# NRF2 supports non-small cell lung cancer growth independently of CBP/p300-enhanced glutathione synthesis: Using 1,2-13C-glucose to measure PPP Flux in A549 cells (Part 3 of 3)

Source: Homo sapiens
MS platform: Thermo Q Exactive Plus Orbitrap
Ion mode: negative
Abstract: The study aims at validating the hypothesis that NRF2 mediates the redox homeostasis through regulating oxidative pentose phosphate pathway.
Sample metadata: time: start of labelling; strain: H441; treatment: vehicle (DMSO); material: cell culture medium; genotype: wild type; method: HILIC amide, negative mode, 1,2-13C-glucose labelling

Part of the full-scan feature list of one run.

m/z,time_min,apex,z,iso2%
76.969,6.19,1.4e5,-,-
155.007,6.19,1.1e5,-,-
125.899,6.19,2.5e5,-,-
282.545,6.19,1.7e5,-,-
116.933,6.20,4.6e5,-,-
154.938,6.21,1.0e5,-,-
125.899,6.21,2.6e5,-,-
116.923,6.21,1.1e5,-,-
377.396,6.21,2.5e5,-,-
99.924,6.21,1.5e5,-,-
255.196,6.22,8.9e4,-,-
154.994,6.23,1.5e5,-,-
116.933,6.23,4.7e5,-,-
384.389,6.23,1.5e5,-,-
365.556,6.23,1.5e5,-,-
226.876,6.24,8.3e4,-,-
116.886,6.24,1.1e5,-,-
116.933,6.26,4.4e5,-,-
125.899,6.26,2.2e5,-,-
172.949,6.26,8.2e4,-,-
217.011,6.26,1.6e5,-,-
384.724,6.26,8.5e4,-,-
383.568,6.26,8.4e4,-,-
388.561,6.27,1.2e5,-,-
155.063,6.28,1.1e5,-,-
116.968,6.28,9.8e4,-,-
137.026,6.28,9.2e4,-,-
116.933,6.29,4.0e5,-,-
125.899,6.29,2.2e5,-,-
116.886,6.30,1.1e5,-,-
116.923,6.30,1.0e5,-,-
364.562,6.30,8.3e4,-,-
134.046,6.32,4.7e5,-,-
76.969,6.32,1.4e5,-,-
137.939,6.32,6.3e5,-,-
383.317,6.33,1.5e5,-,-
155.008,6.33,1.0e5,-,-
226.875,6.33,8.2e4,-,-
116.933,6.33,4.6e5,-,-
217.011,6.33,1.3e5,-,-
116.969,6.33,8.9e4,-,-
125.899,6.35,2.1e5,-,-
61.019,6.35,2.1e5,-,-
60.031,6.35,1.5e5,-,-
61.971,6.36,1.7e5,-,-
76.969,6.36,1.3e5,-,-
388.812,6.36,8.7e4,-,-
116.923,6.37,1.0e5,-,-
383.568,6.37,1.3e5,-,-
116.888,6.37,8.1e4,-,-
116.968,6.38,1.1e5,-,-
243.368,6.38,1.2e5,-,-
125.899,6.39,2.0e5,-,-
217.011,6.39,1.5e5,-,-
116.923,6.39,1.0e5,-,-
116.933,6.40,4.7e5,-,-
154.938,6.41,1.0e5,-,-
116.933,6.42,4.4e5,-,-
129.055,6.43,3.7e5,-,-
76.969,6.44,1.4e5,-,-
125.899,6.44,2.1e5,-,-
217.011,6.44,1.3e5,-,-
134.046,6.46,5.0e5,-,-
76.969,6.47,1.4e5,-,-
116.887,6.47,9.3e4,-,-
456.995,6.47,8.0e4,-,-
365.054,6.47,2.8e5,-,-
142.016,6.47,1.5e5,-,-
125.899,6.48,2.2e5,-,-
155.063,6.48,1.1e5,-,-
116.968,6.48,1.1e5,-,-
99.924,6.48,1.6e5,-,-
388.562,6.49,9.2e4,-,-
172.965,6.49,8.7e4,-,-
116.933,6.49,4.1e5,-,-
155.007,6.49,1.2e5,-,-
116.923,6.49,9.1e4,-,-
217.011,6.50,1.4e5,-,-
125.899,6.51,2.5e5,-,-
154.938,6.51,1.1e5,-,-
134.046,6.51,5.2e5,-,-
116.886,6.51,1.1e5,-,-
137.026,6.52,9.4e4,-,-
217.011,6.52,1.3e5,-,-
566.097,6.52,9.5e4,-,-
125.899,6.54,1.9e5,-,-
383.567,6.54,8.3e4,-,-
173.030,6.54,8.5e4,-,-
137.026,6.55,9.6e4,-,-
94.979,6.55,1.2e6,-,-
116.933,6.56,4.1e5,-,-
154.940,6.56,9.3e4,-,-
116.923,6.56,9.3e4,-,-
116.887,6.56,8.7e4,-,-
511.425,6.56,8.6e4,-,-
155.063,6.58,1.1e5,-,-
125.899,6.58,1.8e5,-,-
116.968,6.58,1.1e5,-,-
123.901,6.59,6.1e5,-,-
229.001,6.59,8.0e4,-,-
